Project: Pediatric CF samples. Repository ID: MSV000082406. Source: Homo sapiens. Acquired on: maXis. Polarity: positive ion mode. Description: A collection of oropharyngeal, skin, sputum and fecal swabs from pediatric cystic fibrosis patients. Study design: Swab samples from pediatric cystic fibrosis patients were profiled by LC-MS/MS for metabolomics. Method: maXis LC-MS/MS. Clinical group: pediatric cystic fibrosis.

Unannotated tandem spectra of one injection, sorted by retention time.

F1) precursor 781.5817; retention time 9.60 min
peaks = {
    781.5751: 100,
    117.0859: 84,
    175.1279: 83,
    233.1743: 81,
    291.2107: 69,
    157.1174: 62,
    779.5455: 46,
    505.3525: 43,
    407.3012: 42,
    184.0713: 42,
    302.2065: 38,
    563.3697: 33,
    779.4378: 29,
    447.3103: 29,
    564.3783: 29,
    186.1201: 27,
    337.1018: 26,
    262.1940: 26
}

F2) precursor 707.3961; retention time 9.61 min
peaks = {
    707.3956: 100,
    365.1326: 22,
    297.0221: 15,
    651.3357: 14,
    315.0328: 9,
    366.1369: 8,
    337.1017: 6,
    652.3362: 6,
    184.0695: 5,
    577.2595: 4,
    705.4639: 4,
    298.0207: 3,
    267.0097: 3,
    705.5399: 3,
    249.0049: 2,
    633.3270: 2,
    321.2373: 2,
    296.0070: 2
}

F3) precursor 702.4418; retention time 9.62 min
peaks = {
    295.0051: 100,
    313.0188: 69,
    297.0237: 65,
    315.0306: 43,
    249.0014: 39,
    369.0804: 34,
    267.0109: 30,
    337.1019: 22,
    223.0238: 21,
    296.0106: 18,
    425.1466: 16,
    314.0195: 13,
    323.0757: 11,
    371.0873: 11,
    339.2882: 10,
    251.0165: 10,
    184.0732: 10,
    427.1561: 9
}

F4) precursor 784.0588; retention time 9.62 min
peaks = {
    184.0704: 100,
    233.1703: 77,
    175.1294: 71,
    291.2162: 51,
    389.2482: 43,
    781.5815: 35,
    157.1203: 33,
    117.0870: 32,
    262.1959: 28,
    784.0601: 26,
    186.1208: 26,
    674.4958: 25,
    505.3385: 24,
    563.3716: 24,
    244.1635: 24,
    185.0742: 24,
    273.1920: 22,
    367.2606: 22
}

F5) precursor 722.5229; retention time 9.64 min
peaks = {
    184.0699: 100,
    175.1290: 25,
    720.5914: 25,
    337.1016: 23,
    117.0847: 15,
    291.2158: 12,
    359.2520: 11,
    505.3393: 10,
    233.1706: 9,
    186.1168: 9,
    621.4191: 9,
    338.1017: 9,
    364.2581: 8,
    283.2606: 8,
    185.0732: 8,
    447.2896: 8,
    563.3714: 8,
    157.1202: 7
}

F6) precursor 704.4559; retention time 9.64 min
peaks = {
    315.0323: 100,
    297.0225: 92,
    365.1336: 49,
    313.0153: 31,
    295.0038: 30,
    184.0706: 24,
    371.0996: 17,
    225.0399: 16,
    267.0101: 15,
    249.0014: 14,
    316.0384: 11,
    269.0245: 11,
    369.0761: 10,
    223.0215: 9,
    337.1071: 9,
    425.1384: 8,
    651.3187: 8,
    251.0141: 8
}

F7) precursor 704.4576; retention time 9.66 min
peaks = {
    297.0217: 100,
    315.0320: 97,
    365.1328: 63,
    337.1059: 33,
    295.0062: 31,
    313.0122: 30,
    248.9984: 19,
    371.0944: 19,
    225.0354: 18,
    427.1565: 17,
    251.0180: 12,
    184.0694: 12,
    267.0105: 11,
    298.0275: 11,
    223.0223: 11,
    651.3350: 11,
    379.1390: 9,
    323.0691: 8
}

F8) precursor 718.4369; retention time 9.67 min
peaks = {
    184.0695: 100,
    423.1990: 45,
    323.1489: 42,
    239.0888: 26,
    367.1364: 25,
    117.0867: 23,
    337.1017: 20,
    175.1313: 17,
    497.2755: 16,
    525.2649: 16,
    295.1483: 14,
    311.0713: 13,
    424.2009: 13,
    267.0823: 13,
    283.2579: 11,
    233.1747: 11,
    311.0013: 11,
    264.9933: 11
}

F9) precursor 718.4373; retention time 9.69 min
peaks = {
    184.0695: 100,
    423.2018: 40,
    393.2975: 25,
    283.2578: 21,
    239.0123: 16,
    233.1705: 16,
    715.5389: 15,
    175.1275: 12,
    117.0863: 11,
    149.0188: 11,
    505.3408: 11,
    234.1767: 11,
    281.0257: 9,
    679.4550: 9,
    237.0004: 9,
    337.0989: 8,
    367.1411: 8,
    425.3158: 8
}

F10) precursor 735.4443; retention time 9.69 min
peaks = {
    365.1335: 100,
    184.0685: 22,
    366.1368: 16,
    413.2631: 8,
    599.4257: 7,
    337.1035: 6,
    393.2942: 6,
    733.4154: 3,
    177.1022: 3,
    421.3506: 2,
    295.2746: 2,
    733.5258: 2,
    131.0817: 2,
    733.4852: 2,
    366.1872: 2,
    133.0838: 2,
    679.3683: 2,
    641.4382: 2
}

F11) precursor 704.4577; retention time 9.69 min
peaks = {
    337.1027: 100,
    297.0208: 23,
    365.1335: 18,
    393.2949: 17,
    315.0328: 12,
    295.0057: 11,
    184.0678: 10,
    338.1022: 8,
    311.2951: 6,
    313.0110: 6,
    225.0392: 5,
    498.3788: 4,
    337.2399: 4,
    394.3014: 4,
    366.1331: 4,
    701.5038: 3,
    321.2385: 3,
    369.0783: 3
}

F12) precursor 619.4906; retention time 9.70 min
peaks = {
    619.4911: 100,
    617.4739: 74,
    617.4245: 22,
    176.1091: 12,
    219.1230: 12,
    599.4707: 12,
    320.2266: 12,
    294.1728: 11,
    321.2157: 11,
    601.4826: 10,
    602.4849: 10,
    283.2550: 9,
    224.1623: 9,
    319.2166: 9,
    335.2128: 9,
    601.7057: 8,
    97.0952: 8,
    459.0806: 8
}

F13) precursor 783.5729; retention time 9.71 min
peaks = {
    393.2965: 100,
    413.2632: 55,
    394.3003: 17,
    184.0700: 14,
    414.2661: 14,
    395.2957: 4,
    301.1391: 3,
    391.2833: 3,
    233.1766: 3,
    117.0854: 3,
    337.1001: 3,
    505.3350: 2
}

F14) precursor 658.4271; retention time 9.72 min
peaks = {
    658.4312: 100,
    337.1028: 48,
    292.1497: 38,
    598.4148: 23,
    246.1455: 20,
    655.4557: 19,
    546.2954: 18,
    310.1588: 18,
    599.4094: 17,
    267.1524: 14,
    135.0763: 13,
    313.2679: 13,
    486.2792: 12,
    171.0950: 12,
    368.2032: 12,
    305.2035: 10,
    321.1441: 10,
    261.0699: 10
}

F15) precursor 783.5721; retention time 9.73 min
peaks = {
    413.2641: 100,
    184.0696: 87,
    393.2963: 77,
    391.2761: 42,
    337.0981: 29,
    414.2673: 24,
    394.2981: 15,
    175.1316: 15,
    115.0728: 13,
    606.5485: 12,
    185.0745: 10,
    233.1718: 9,
    779.4667: 9,
    445.2818: 8,
    503.3152: 8,
    781.5862: 8,
    599.5062: 8,
    171.1378: 8
}

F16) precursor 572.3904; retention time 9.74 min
peaks = {
    572.3935: 100,
    266.1365: 32,
    248.1264: 24,
    460.2625: 19,
    400.2459: 17,
    512.3702: 16,
    569.4319: 12,
    202.1184: 12,
    317.1649: 11,
    348.1440: 8,
    267.1414: 7,
    461.2610: 6,
    225.0711: 6,
    401.2504: 5,
    249.1306: 5,
    220.1304: 5,
    553.4269: 4,
    570.4453: 4
}

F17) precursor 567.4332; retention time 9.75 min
peaks = {
    248.1247: 100,
    266.1359: 61,
    202.1194: 42,
    220.1290: 33,
    249.1304: 19,
    230.1175: 18,
    267.1379: 14,
    174.1240: 10,
    221.1146: 10,
    175.1087: 7,
    193.1174: 7,
    203.1202: 6,
    147.1144: 6,
    204.1327: 5,
    121.0638: 4,
    238.1456: 4,
    159.1090: 4,
    148.1119: 4
}

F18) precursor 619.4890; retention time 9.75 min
peaks = {
    617.4733: 100,
    619.4855: 85,
    321.2378: 37,
    319.2211: 18,
    601.4805: 12,
    617.4260: 12,
    333.1608: 11,
    211.0891: 11,
    338.2352: 7,
    602.4776: 7,
    599.4331: 7,
    359.2138: 7,
    169.1526: 6,
    209.0768: 6,
    249.1450: 6,
    239.1471: 6,
    199.1484: 6,
    127.1054: 5
}

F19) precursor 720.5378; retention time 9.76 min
peaks = {
    184.0695: 100,
    175.1293: 71,
    117.0863: 43,
    233.1724: 39,
    291.2121: 28,
    283.2584: 25,
    563.3747: 24,
    157.1176: 17,
    505.3390: 16,
    186.1215: 15,
    447.2945: 15,
    99.0744: 14,
    389.2455: 13,
    244.1655: 13,
    680.4575: 13,
    349.2529: 12,
    108.0821: 11,
    717.4828: 10
}

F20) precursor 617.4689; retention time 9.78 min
peaks = {
    617.4706: 100,
    319.2195: 75,
    615.4490: 22,
    335.2175: 14,
    320.2219: 13,
    599.4665: 13,
    321.2341: 12,
    614.4504: 9,
    233.0757: 9,
    283.2083: 9,
    333.1523: 9,
    123.0378: 9,
    601.4756: 8,
    615.4001: 8,
    124.0805: 8,
    331.1463: 8,
    337.2208: 8,
    159.1409: 7
}

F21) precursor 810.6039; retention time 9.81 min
peaks = {
    808.6848: 100,
    184.0700: 69,
    175.1287: 60,
    283.2606: 58,
    808.5831: 57,
    810.5933: 44,
    233.1706: 38,
    365.1346: 29,
    117.0871: 27,
    302.2044: 26,
    157.1185: 25,
    563.3775: 24,
    337.1132: 24,
    621.4141: 24,
    338.1053: 21,
    186.1238: 21,
    291.2123: 18,
    807.5443: 16
}

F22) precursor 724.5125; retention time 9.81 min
peaks = {
    337.1018: 100,
    184.0704: 29,
    233.1726: 23,
    175.1280: 19,
    117.0876: 18,
    447.2935: 14,
    389.2478: 14,
    621.4238: 14,
    505.3357: 14,
    291.2168: 13,
    563.3762: 12,
    157.1173: 12,
    679.4628: 11,
    349.2573: 11,
    338.1058: 11,
    186.1214: 10,
    227.1264: 10,
    724.5112: 10
}

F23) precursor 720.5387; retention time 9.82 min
peaks = {
    184.0709: 100,
    175.1305: 91,
    233.1711: 69,
    117.0867: 57,
    157.1181: 45,
    505.3327: 33,
    447.2921: 32,
    563.3802: 29,
    283.2624: 22,
    467.3146: 21,
    186.1213: 20,
    115.0697: 20,
    621.4221: 19,
    349.2569: 18,
    407.3019: 18,
    291.2167: 17,
    389.2449: 16,
    360.7485: 16
}

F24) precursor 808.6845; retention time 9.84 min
peaks = {
    283.2611: 100,
    184.0706: 39,
    117.0887: 25,
    175.1291: 16,
    233.1719: 15,
    115.0718: 12,
    365.1323: 12,
    337.0967: 12,
    808.6803: 10,
    215.1630: 9,
    284.2631: 8,
    621.4174: 8,
    505.3375: 8,
    157.1146: 8,
    177.1108: 7,
    447.2896: 7,
    262.1975: 7,
    366.1321: 7
}

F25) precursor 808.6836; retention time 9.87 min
peaks = {
    283.2604: 100,
    184.0711: 31,
    175.1297: 27,
    233.1729: 25,
    284.2620: 22,
    117.0861: 20,
    157.1192: 18,
    808.6914: 15,
    447.2899: 12,
    291.2136: 10,
    563.3733: 9,
    679.4566: 9,
    309.2414: 8,
    365.1323: 8,
    505.3310: 8,
    133.0809: 8,
    806.5386: 7,
    621.4136: 7
}

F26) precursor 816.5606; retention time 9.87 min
peaks = {
    816.5504: 100,
    813.6376: 96,
    175.1291: 84,
    814.6494: 65,
    505.3340: 57,
    814.0831: 52,
    814.6095: 47,
    621.4075: 43,
    563.3781: 41,
    117.0860: 37,
    337.0984: 35,
    177.1167: 34,
    157.1177: 33,
    506.3385: 33,
    273.1812: 31,
    365.1337: 29,
    813.0771: 29,
    244.1708: 29
}

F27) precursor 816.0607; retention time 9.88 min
peaks = {
    816.0627: 100,
    813.6305: 94,
    813.5786: 66,
    233.1713: 55,
    813.0788: 52,
    389.2515: 47,
    175.1312: 46,
    273.1880: 46,
    505.3388: 46,
    563.3766: 41,
    737.4993: 39,
    215.1441: 39,
    447.2907: 39,
    291.2155: 38,
    621.4213: 36,
    117.0868: 36,
    814.0887: 35,
    244.1632: 31
}

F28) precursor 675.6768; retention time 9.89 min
peaks = {
    365.1351: 100,
    337.1036: 78,
    366.1357: 19,
    338.3383: 9,
    338.1081: 9,
    673.5165: 8,
    673.4577: 6,
    128.1089: 5,
    279.0880: 5,
    147.0943: 4,
    193.0805: 4,
    184.0731: 4,
    339.3433: 4,
    365.1952: 3,
    253.1140: 3,
    297.0970: 3,
    147.0631: 3,
    239.0886: 3
}

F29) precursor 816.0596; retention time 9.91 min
peaks = {
    816.0595: 100,
    813.6414: 60,
    813.6033: 50,
    621.4179: 32,
    679.4597: 27,
    813.0793: 27,
    215.1430: 26,
    273.1812: 25,
    814.0779: 23,
    505.3350: 23,
    186.1205: 23,
    447.2944: 23,
    563.3770: 22,
    389.2523: 22,
    233.1735: 21,
    157.1176: 21,
    175.1289: 20,
    244.1632: 20
}

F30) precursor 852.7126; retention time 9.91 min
peaks = {
    283.2600: 100,
    284.2657: 19,
    309.2428: 19,
    849.5727: 14,
    365.1340: 11,
    533.3818: 11,
    534.3863: 10,
    321.2487: 9,
    807.9890: 9,
    541.4160: 7,
    117.0874: 7,
    783.5674: 7,
    850.4789: 6,
    313.1624: 6,
    536.4059: 6,
    177.0825: 6,
    183.2138: 6,
    171.1733: 6
}

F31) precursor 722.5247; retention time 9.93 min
peaks = {
    175.1297: 100,
    233.1718: 92,
    117.0877: 89,
    184.0694: 76,
    157.1173: 75,
    447.2944: 63,
    505.3326: 53,
    679.4575: 48,
    563.3793: 45,
    720.5811: 44,
    389.2555: 43,
    291.2153: 40,
    186.1222: 39,
    621.4177: 35,
    283.2616: 34,
    409.2665: 27,
    166.1238: 25,
    331.2279: 25
}

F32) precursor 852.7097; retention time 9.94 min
peaks = {
    283.2611: 100,
    852.7167: 21,
    652.5767: 12,
    533.3734: 10,
    849.5809: 9,
    309.2427: 9,
    327.2886: 8,
    119.0479: 8,
    284.2660: 8,
    534.3828: 8,
    535.3962: 7,
    782.5567: 7,
    133.0799: 7,
    337.1112: 7,
    371.2431: 6,
    850.5877: 6,
    343.2387: 6,
    463.2865: 6
}

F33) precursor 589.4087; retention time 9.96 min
peaks = {
    589.4093: 100,
    213.0755: 51,
    333.1622: 24,
    479.2578: 19,
    133.0980: 15,
    139.0795: 15,
    214.0751: 13,
    587.4190: 12,
    335.2094: 12,
    269.1323: 12,
    587.5366: 11,
    135.1133: 10,
    249.0961: 10,
    182.0631: 9,
    308.1892: 9,
    161.0529: 9,
    197.0596: 9,
    395.1929: 9
}

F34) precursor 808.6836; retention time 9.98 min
peaks = {
    283.2600: 100,
    184.0697: 30,
    284.2645: 27,
    808.6783: 17,
    309.2408: 7,
    337.1042: 7,
    233.1750: 6,
    146.9784: 5,
    177.1070: 5,
    327.2777: 5,
    806.5806: 5,
    315.2862: 4,
    492.3677: 4,
    445.2748: 4,
    366.1463: 4,
    157.1183: 4,
    99.0737: 4,
    621.4039: 4
}

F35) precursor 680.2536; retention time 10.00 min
peaks = {
    365.1331: 100,
    337.1014: 39,
    366.1356: 20,
    338.1035: 8,
    367.1362: 3,
    677.4580: 3,
    677.4988: 2,
    678.4645: 2,
    243.0979: 2
}

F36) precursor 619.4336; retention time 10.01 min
peaks = {
    619.4349: 100,
    197.0762: 52,
    617.4327: 50,
    337.2361: 26,
    616.4542: 19,
    338.2355: 13,
    150.9956: 10,
    335.2146: 10,
    445.3454: 9,
    463.3516: 8,
    311.2452: 8,
    333.1859: 8,
    361.2029: 7,
    199.1052: 7,
    265.2141: 6,
    339.2451: 6,
    127.0973: 6,
    277.2215: 6
}

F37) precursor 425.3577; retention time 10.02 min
peaks = {
    425.3572: 100,
    180.9854: 26,
    162.9753: 24,
    152.9921: 21,
    121.0914: 10,
    122.0651: 7,
    110.0654: 6,
    143.0783: 6,
    183.1125: 6,
    215.1878: 6,
    95.0443: 5,
    407.3497: 5,
    393.3527: 5,
    322.1925: 5,
    81.0688: 5,
    147.0770: 5,
    150.0640: 5,
    185.1245: 5
}

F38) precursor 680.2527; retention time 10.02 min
peaks = {
    365.1338: 100,
    337.1020: 47,
    366.1375: 23,
    338.1042: 12,
    367.1349: 2
}

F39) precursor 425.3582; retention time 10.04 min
peaks = {
    425.3550: 100,
    152.9915: 42,
    180.9858: 25,
    134.9790: 20,
    411.3593: 12,
    198.9991: 11,
    393.3388: 10,
    257.1843: 10,
    215.1566: 9,
    135.1099: 8,
    125.0942: 8,
    255.2036: 8,
    147.1089: 8,
    144.0913: 7,
    97.0696: 7,
    406.3602: 7,
    137.1244: 7,
    253.2108: 7
}

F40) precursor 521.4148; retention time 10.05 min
peaks = {
    521.4135: 100,
    519.4025: 30,
    321.2487: 14,
    375.3365: 10,
    319.2240: 10,
    212.1978: 9,
    108.0848: 8,
    185.1479: 8,
    320.2268: 8,
    503.3698: 8,
    322.2437: 7,
    217.1171: 7,
    178.1530: 6,
    163.1072: 6,
    505.3820: 6,
    97.0612: 6,
    149.0923: 6,
    349.1656: 6
}

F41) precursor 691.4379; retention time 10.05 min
peaks = {
    691.4374: 100,
    688.4704: 36,
    251.0845: 21,
    689.4628: 16,
    631.4094: 15,
    269.0960: 14,
    252.0896: 13,
    325.1650: 13,
    233.0771: 13,
    205.0800: 11,
    283.2591: 11,
    632.4280: 9,
    519.2904: 9,
    579.3096: 8,
    277.2090: 7,
    133.0796: 7,
    377.3151: 7,
    295.2198: 7
}

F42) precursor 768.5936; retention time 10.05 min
peaks = {
    184.0700: 100,
    283.2603: 92,
    260.2357: 59,
    337.1003: 38,
    284.2632: 37,
    243.2077: 26,
    352.1760: 25,
    588.5255: 22,
    328.3156: 20,
    570.5223: 20,
    424.3721: 19,
    709.5115: 18,
    766.3466: 18,
    765.4746: 17,
    278.2466: 17,
    408.2387: 16,
    365.1302: 15,
    109.0978: 15
}

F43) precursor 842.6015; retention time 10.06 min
peaks = {
    842.5998: 100,
    186.1199: 100,
    838.4665: 89,
    839.6646: 83,
    175.1282: 76,
    233.1695: 74,
    273.1839: 71,
    840.6437: 59,
    117.0853: 56,
    215.1416: 51,
    302.2002: 44,
    679.4587: 44,
    157.1159: 41,
    389.2519: 36,
    234.1780: 35,
    291.2112: 34,
    839.4564: 34,
    244.1677: 32
}

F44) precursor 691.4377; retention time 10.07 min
peaks = {
    691.4387: 100,
    269.0970: 36,
    688.4750: 36,
    689.4703: 33,
    251.0871: 25,
    233.0736: 18,
    632.4367: 14,
    631.4126: 12,
    283.2599: 11,
    377.3246: 10,
    323.2537: 10,
    629.4655: 10,
    253.1045: 9,
    184.0685: 8,
    337.1019: 7,
    223.1005: 7,
    579.3125: 6,
    326.1642: 6
}

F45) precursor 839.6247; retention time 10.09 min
peaks = {
    837.4590: 100,
    175.1279: 52,
    233.1734: 51,
    117.0860: 39,
    291.2149: 34,
    563.3748: 27,
    159.1356: 25,
    679.4591: 23,
    157.1166: 22,
    407.2996: 20,
    215.1441: 19,
    837.6660: 17,
    836.4963: 15,
    349.2485: 15,
    302.2060: 15,
    465.3357: 15,
    299.7292: 14,
    309.2749: 14
}

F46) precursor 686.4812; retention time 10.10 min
peaks = {
    269.0981: 100,
    251.0910: 83,
    308.1467: 40,
    325.1601: 35,
    309.1509: 20,
    233.0748: 15,
    683.5308: 14,
    341.2998: 12,
    271.1161: 11,
    381.2318: 10,
    365.2095: 10,
    321.2431: 10,
    177.0859: 9,
    161.0901: 9,
    262.1419: 8,
    187.0773: 8,
    234.1446: 8,
    189.0936: 8
}

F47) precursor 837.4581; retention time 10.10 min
peaks = {
    837.4603: 100,
    309.2776: 55,
    117.0862: 42,
    175.1303: 39,
    233.1707: 22,
    835.4777: 21,
    835.5608: 14,
    157.1190: 14,
    115.0679: 12,
    834.7089: 12,
    310.2822: 12,
    367.2678: 11,
    108.0835: 10,
    407.2933: 10,
    331.2064: 10,
    505.3360: 9,
    835.6995: 9,
    337.0990: 9
}

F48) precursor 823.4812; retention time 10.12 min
peaks = {
    823.4803: 100,
    509.4001: 7,
    821.4656: 6,
    177.1065: 5,
    325.2719: 5,
    279.2322: 4,
    355.0257: 4,
    323.2549: 4,
    184.0694: 3,
    227.1939: 3,
    356.0291: 3,
    821.6009: 3,
    821.5674: 3,
    133.0805: 3,
    510.3963: 3,
    821.5230: 3,
    411.0928: 2,
    327.2093: 2
}

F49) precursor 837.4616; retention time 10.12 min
peaks = {
    837.4623: 100,
    309.2763: 57,
    175.1306: 28,
    233.1743: 20,
    310.2810: 18,
    835.4800: 18,
    115.0719: 15,
    117.0860: 15,
    781.3968: 12,
    157.1179: 11,
    407.3038: 9,
    425.3216: 9,
    834.6982: 8,
    519.4081: 7,
    505.3422: 7,
    367.2672: 7,
    176.1330: 7,
    447.2852: 7
}

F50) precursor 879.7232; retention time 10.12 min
peaks = {
    451.3541: 100,
    469.3653: 58,
    309.2762: 48,
    452.3592: 43,
    879.7318: 26,
    470.3694: 22,
    471.3044: 12,
    877.5932: 11,
    117.0880: 8,
    877.5215: 8,
    183.2065: 8,
    845.5817: 8,
    195.1240: 8,
    177.1081: 8,
    310.2779: 6,
    133.0833: 6,
    471.3781: 6,
    809.5909: 6
}

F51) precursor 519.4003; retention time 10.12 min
peaks = {
    519.3993: 100,
    319.2232: 40,
    251.1483: 11,
    278.1393: 9,
    250.1380: 9,
    320.2345: 8,
    296.1457: 8,
    263.1554: 8,
    232.1247: 7,
    191.1060: 6,
    113.0948: 6,
    517.3904: 5,
    234.1266: 4,
    321.2386: 4,
    190.1207: 4,
    209.1094: 4,
    375.2010: 3,
    145.0997: 3
}

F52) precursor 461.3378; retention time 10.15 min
peaks = {
    461.3373: 100,
    443.3195: 17,
    444.3244: 12,
    401.2968: 10,
    282.2827: 7,
    149.1249: 7,
    157.1153: 7,
    212.2309: 7,
    361.2208: 6,
    148.0893: 6,
    175.1291: 6,
    157.0974: 6,
    177.1560: 6,
    109.0934: 6,
    167.0629: 6,
    458.4659: 6,
    447.3063: 5,
    459.3456: 5
}

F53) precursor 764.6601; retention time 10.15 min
peaks = {
    283.2602: 100,
    184.0701: 32,
    337.1034: 25,
    284.2604: 10,
    764.6654: 7,
    338.1039: 6,
    709.5145: 5,
    761.5729: 5,
    225.1794: 4,
    310.2407: 4,
    367.2029: 4,
    706.5394: 4,
    707.5078: 4,
    185.0750: 4,
    339.1138: 3,
    762.5260: 3,
    389.2090: 3,
    327.2888: 3
}

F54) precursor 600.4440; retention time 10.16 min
peaks = {
    225.0717: 100,
    226.0758: 17,
    207.0629: 13,
    197.0776: 13,
    179.0639: 12,
    281.1338: 6,
    317.1709: 6,
    189.0497: 6,
    299.1460: 6,
    597.4810: 5,
    161.0560: 5,
    133.0592: 4,
    180.0704: 4,
    297.2709: 3,
    598.4620: 3,
    218.1142: 3,
    597.4075: 2,
    264.1206: 2
}

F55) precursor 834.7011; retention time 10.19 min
peaks = {
    309.2765: 100,
    834.7005: 28,
    310.2742: 17,
    133.0815: 9,
    519.3962: 8,
    832.5805: 8,
    291.2665: 7,
    337.1040: 7,
    365.1380: 6,
    327.2024: 5,
    117.0872: 5,
    199.1248: 5,
    521.3529: 4,
    831.5938: 4,
    371.2226: 4,
    307.2621: 4,
    769.5948: 4,
    121.1025: 4
}

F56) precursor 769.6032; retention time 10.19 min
peaks = {
    184.0680: 100,
    769.6115: 92,
    337.0980: 41,
    283.2654: 32,
    284.2627: 24,
    709.5239: 23,
    767.5523: 23,
    421.2509: 15,
    338.1099: 14,
    563.5384: 12,
    260.2411: 11,
    365.1386: 11,
    221.1367: 10,
    765.6434: 10,
    185.0726: 8,
    710.5206: 8,
    703.3730: 8,
    728.4584: 8
}

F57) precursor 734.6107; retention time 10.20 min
peaks = {
    184.0708: 100,
    325.2725: 30,
    731.5362: 29,
    323.2527: 28,
    133.0800: 25,
    421.3542: 21,
    239.1466: 20,
    177.1065: 18,
    199.1290: 15,
    337.1015: 15,
    422.3490: 13,
    324.2543: 12,
    185.1577: 11,
    732.5189: 11,
    167.1061: 11,
    731.4746: 11,
    734.6180: 11,
    227.1961: 11
}

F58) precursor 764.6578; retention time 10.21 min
peaks = {
    283.2603: 100,
    337.1021: 41,
    184.0694: 29,
    284.2646: 26,
    338.1021: 13,
    762.5496: 10,
    764.6519: 8,
    762.6030: 4,
    133.0838: 4,
    309.1987: 3,
    260.2360: 3,
    761.5543: 3,
    390.1967: 3,
    451.3587: 3,
    177.1116: 3,
    217.1933: 3,
    337.2251: 3,
    762.6448: 3
}

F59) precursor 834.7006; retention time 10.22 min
peaks = {
    309.2757: 100,
    310.2789: 22,
    834.6968: 21,
    519.3953: 18,
    831.5604: 9,
    520.4155: 7,
    315.2934: 7,
    175.1277: 6,
    89.0566: 5,
    233.1755: 5,
    115.0699: 5,
    183.2154: 4,
    621.4057: 4,
    337.1035: 4,
    117.0867: 4,
    505.3554: 4,
    747.4738: 4,
    832.6046: 4
}

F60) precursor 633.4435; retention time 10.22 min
peaks = {
    633.4474: 100,
    211.0917: 39,
    445.3367: 6,
    630.4968: 6,
    631.4565: 6,
    631.4167: 5,
    425.3736: 5,
    147.1139: 5,
    121.0953: 4,
    309.2387: 4,
    291.1927: 4,
    205.1882: 4,
    463.3650: 3,
    203.1780: 3,
    395.3661: 3,
    205.2069: 3,
    212.0946: 3,
    241.0472: 3
}
